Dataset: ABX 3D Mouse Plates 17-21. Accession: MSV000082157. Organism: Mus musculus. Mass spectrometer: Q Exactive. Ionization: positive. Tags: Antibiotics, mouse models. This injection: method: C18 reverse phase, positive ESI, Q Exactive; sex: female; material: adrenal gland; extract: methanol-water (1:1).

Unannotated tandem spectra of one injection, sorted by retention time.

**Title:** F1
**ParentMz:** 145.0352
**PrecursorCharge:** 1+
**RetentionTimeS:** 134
 ProductMz  Intensity
  122.0191        100
  121.9661         17
   84.9597         17
   97.0075          7
  126.9557          4
  102.9702          3
  104.0088          3
   62.9295          3
  120.0237          2
   78.9973          1

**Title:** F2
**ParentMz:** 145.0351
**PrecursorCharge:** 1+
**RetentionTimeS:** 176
 ProductMz  Intensity
  122.0191        100
  121.9660         27
   84.9597         12
   97.0075          9
   62.9294          6
  126.9551          5
  104.0085          5
  120.9647          4
  103.9554          3
  118.0649          3

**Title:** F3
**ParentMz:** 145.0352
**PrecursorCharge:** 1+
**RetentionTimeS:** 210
 ProductMz  Intensity
  122.0191        100
  121.9661         34
   84.9597         11
   97.0076          8
   62.9294          7
  120.9650          5
  126.9552          4
  104.0086          3
  103.9554          3
  145.0351          2

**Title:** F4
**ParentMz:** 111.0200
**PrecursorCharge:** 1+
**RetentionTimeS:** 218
 ProductMz  Intensity
   70.9581        100
   88.0042         91
   97.0095         39
   70.9420         36
   69.9342         36
   87.0041         33
   88.9684         32
   89.0018         15
   88.9523         14
   55.9348         11

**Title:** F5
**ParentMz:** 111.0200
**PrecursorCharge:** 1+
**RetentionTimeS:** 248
 ProductMz  Intensity
   88.0042        100
   70.9581         90
   87.0040         47
   97.0095         44
   70.9421         34
   88.9684         31
   69.9342         24
   89.0020         22
   88.9523         11
   55.9348          9

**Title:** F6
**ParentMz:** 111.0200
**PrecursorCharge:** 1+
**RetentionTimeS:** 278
 ProductMz  Intensity
   88.0042        100
   70.9581         96
   87.0040         95
   70.9420         48
   97.0094         45
   88.9684         40
   69.9342         26
   89.0018         19
   88.9522         17
   55.9349         13

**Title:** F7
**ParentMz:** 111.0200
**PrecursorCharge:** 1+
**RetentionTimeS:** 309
 ProductMz  Intensity
   87.0040        100
   88.0042         52
   70.9581         32
   70.9421         31
   97.0094         26
   88.9684         13
   77.9989         12
   69.9342         10
   89.0019         10
   88.9523         10

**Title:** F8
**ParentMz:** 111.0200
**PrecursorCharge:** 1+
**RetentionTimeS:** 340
 ProductMz  Intensity
   87.0040        100
   88.0042         45
   70.9581         21
   70.9420         18
   97.0094         17
   77.9989         12
   88.9524          8
   88.9684          7
   89.0021          7
   96.0093          6

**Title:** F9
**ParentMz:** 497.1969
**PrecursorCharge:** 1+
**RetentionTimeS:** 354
 ProductMz  Intensity
  343.1946        100
  479.1866         95
  210.9682         39
  172.9522         37
  228.9782         29
  154.9415         26
  497.1967         22
  184.0727         12
  136.9313          9
  344.1999          9

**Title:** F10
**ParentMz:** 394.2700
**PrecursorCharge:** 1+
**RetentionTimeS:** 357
 ProductMz  Intensity
   51.9589        100
   70.0544         88

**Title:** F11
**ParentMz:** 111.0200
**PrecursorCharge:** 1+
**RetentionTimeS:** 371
 ProductMz  Intensity
   87.0040        100
   88.0042         55
   97.0095         27
   70.9581         21
   70.9420         17
   77.9988         16
   89.0018          9
   88.9683          8
   96.0093          7
   69.9342          7

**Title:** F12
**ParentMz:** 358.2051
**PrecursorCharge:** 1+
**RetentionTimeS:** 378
 ProductMz  Intensity
  335.1888        100
  317.1783         56
  353.2003         13
  336.1930          8
  358.2056          3
   56.9655          3

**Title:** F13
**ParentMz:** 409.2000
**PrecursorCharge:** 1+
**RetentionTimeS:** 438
 ProductMz  Intensity
  335.1664        100
  333.1507         21
  336.1698         12
  331.1352          6
  409.2022          4
   72.9374          3
  237.0578          3
  255.0672          3
  334.1623          3
  353.1787          3

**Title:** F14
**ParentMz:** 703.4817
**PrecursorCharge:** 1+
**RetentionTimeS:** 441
 ProductMz  Intensity
  184.0733        100
   86.0965         20
  335.2202         11
  153.9851          5
   50.9195          4

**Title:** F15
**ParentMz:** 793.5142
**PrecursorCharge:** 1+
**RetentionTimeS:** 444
 ProductMz  Intensity
  184.0728        100
  319.1935         83
  337.2036         82
  393.2320         40
  589.7032         11
  753.3610          9
  156.9585          9
  495.3588          9
  489.7083          9
  526.3011          8

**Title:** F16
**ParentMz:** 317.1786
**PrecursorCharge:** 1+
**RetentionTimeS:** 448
 ProductMz  Intensity
  317.1787        100
  199.0116          6
  202.1961          6
  158.8359          6
  104.0655          5
  101.8644          4

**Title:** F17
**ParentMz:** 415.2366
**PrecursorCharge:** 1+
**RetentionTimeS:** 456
 ProductMz  Intensity
  313.2042        100
  331.2125         38
  184.0735         24
  295.1948         23
  314.2081          8
  276.1001          6
   86.0964          6
  214.2704          6
   75.0090          6
   94.0912          5

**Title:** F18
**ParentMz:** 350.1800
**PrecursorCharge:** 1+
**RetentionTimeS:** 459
 ProductMz  Intensity
  309.1505        100
  327.1616         82
  307.1346         51
  310.1534         11
  305.1186         10
  328.1643          9
  325.1454          9
   72.9374          9
  308.1385          8
   90.9475          8

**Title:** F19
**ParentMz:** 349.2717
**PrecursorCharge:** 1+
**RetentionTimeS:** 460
 ProductMz  Intensity
  309.1507        100
  327.1610         81
  349.2721         60
  307.1350         45
  308.1446         30
   55.9349         17
   90.9477         16
   72.9373         13
  305.1193         12
  251.0738          6

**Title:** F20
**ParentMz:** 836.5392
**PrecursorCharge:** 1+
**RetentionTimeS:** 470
 ProductMz  Intensity
  184.0732        100
   86.0964         30
  146.9816         10
  124.9999          4
  653.4753          4
  103.1103          2
   95.0855          2
  720.5576          2
  192.8984          2

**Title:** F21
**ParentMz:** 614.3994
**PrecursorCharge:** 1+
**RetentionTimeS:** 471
 ProductMz  Intensity
  334.1587        100
   55.9348         25
  277.0885         20
  151.9769          9
   72.9373          8
  165.9710          8
  332.1439          7
   90.9478          7
  335.1655          7
  264.2691          7

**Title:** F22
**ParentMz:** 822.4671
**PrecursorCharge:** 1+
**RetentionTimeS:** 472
 ProductMz  Intensity
  327.2260        100
  184.0732         66
   88.9974         26
  328.2283         18
  430.1748         11
  162.9071          9
   86.0964          8
   62.9824          6
  260.3289          5
  429.4739          5

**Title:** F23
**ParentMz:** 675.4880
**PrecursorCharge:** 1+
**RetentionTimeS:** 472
 ProductMz  Intensity
  337.2050        100
  319.1937         78
  339.2193         55
  321.2102         38
  184.0731         30
   93.0704          8
  486.2994          8
  331.7641          8
  338.2086          8
  271.8898          8

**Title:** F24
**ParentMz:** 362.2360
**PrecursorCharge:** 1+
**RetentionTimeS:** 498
 ProductMz  Intensity
  339.2201        100
  321.2091         66
  340.2243         11
  322.2143          9
  154.1220          6

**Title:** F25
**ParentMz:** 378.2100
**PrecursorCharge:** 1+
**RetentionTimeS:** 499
 ProductMz  Intensity
  337.1818        100
  355.1926         71
  335.1661         51
  333.1505         12
  336.1849         11
  338.1849         10
  356.1938          8
   72.9372          7
  353.1771          6
  354.1950          5

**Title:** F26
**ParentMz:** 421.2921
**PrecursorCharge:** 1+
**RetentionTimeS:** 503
 ProductMz  Intensity
  421.2906        100
  184.0727         17
  173.9413          8
   91.9138          8
  336.6797          8
   62.9247          7
   61.9021          6
   53.9793          6

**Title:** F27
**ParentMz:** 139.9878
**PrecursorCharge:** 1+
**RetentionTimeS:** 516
 ProductMz  Intensity
  116.9718        100
   57.9353         17
   98.9613          8
   74.0967          5
  139.9877          5
   72.9374          3
  113.9635          2
  117.9758          1
   98.9842          1
   56.9653          1

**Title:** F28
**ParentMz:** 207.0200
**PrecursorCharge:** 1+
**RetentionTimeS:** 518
 ProductMz  Intensity
  115.9640        100
  133.9744         30
  184.0013         10
  165.9908          6
  116.9724          5
  156.9908          4
  113.9636          4
  138.9797          1

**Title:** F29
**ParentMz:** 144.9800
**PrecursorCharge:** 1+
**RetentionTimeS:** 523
 ProductMz  Intensity
  121.9660        100
   62.9294         20
  103.9555         12
  144.9820          4
  120.9649          2
  122.9694          1
  131.9615          1

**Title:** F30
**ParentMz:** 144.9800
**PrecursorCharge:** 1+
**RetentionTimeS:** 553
 ProductMz  Intensity
  121.9660        100
   62.9294         21
  103.9554         13
  144.9820          4
  120.9648          2
  131.9615          1
  122.9709          1
   80.9394          1

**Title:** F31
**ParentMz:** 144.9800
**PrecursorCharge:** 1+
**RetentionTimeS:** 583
 ProductMz  Intensity
  121.9660        100
   62.9294         22
  103.9554         13
  144.9822          3
  120.9648          2

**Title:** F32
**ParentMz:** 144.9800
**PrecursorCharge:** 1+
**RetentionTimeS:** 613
 ProductMz  Intensity
  121.9660        100
   62.9294         19
  103.9554         11
  144.9820          4
  122.9692          1

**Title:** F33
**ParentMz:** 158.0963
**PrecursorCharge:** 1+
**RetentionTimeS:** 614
 ProductMz  Intensity
  158.0963        100
   90.9769         22
  127.9188          5
  109.8500          4
   57.8905          4

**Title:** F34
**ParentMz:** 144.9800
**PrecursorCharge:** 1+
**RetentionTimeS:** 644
 ProductMz  Intensity
  121.9660        100
   62.9294         19
  103.9554         12
  144.9819          5
  131.9615          1
  122.9696          1
   80.9399          1

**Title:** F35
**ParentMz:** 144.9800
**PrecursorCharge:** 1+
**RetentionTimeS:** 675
 ProductMz  Intensity
  121.9661        100
   62.9294         19
  103.9555         12
  144.9820          4
  131.9616          1

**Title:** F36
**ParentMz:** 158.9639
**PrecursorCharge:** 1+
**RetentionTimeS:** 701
 ProductMz  Intensity
   90.9765        100
  117.9596          5
   51.9308          3
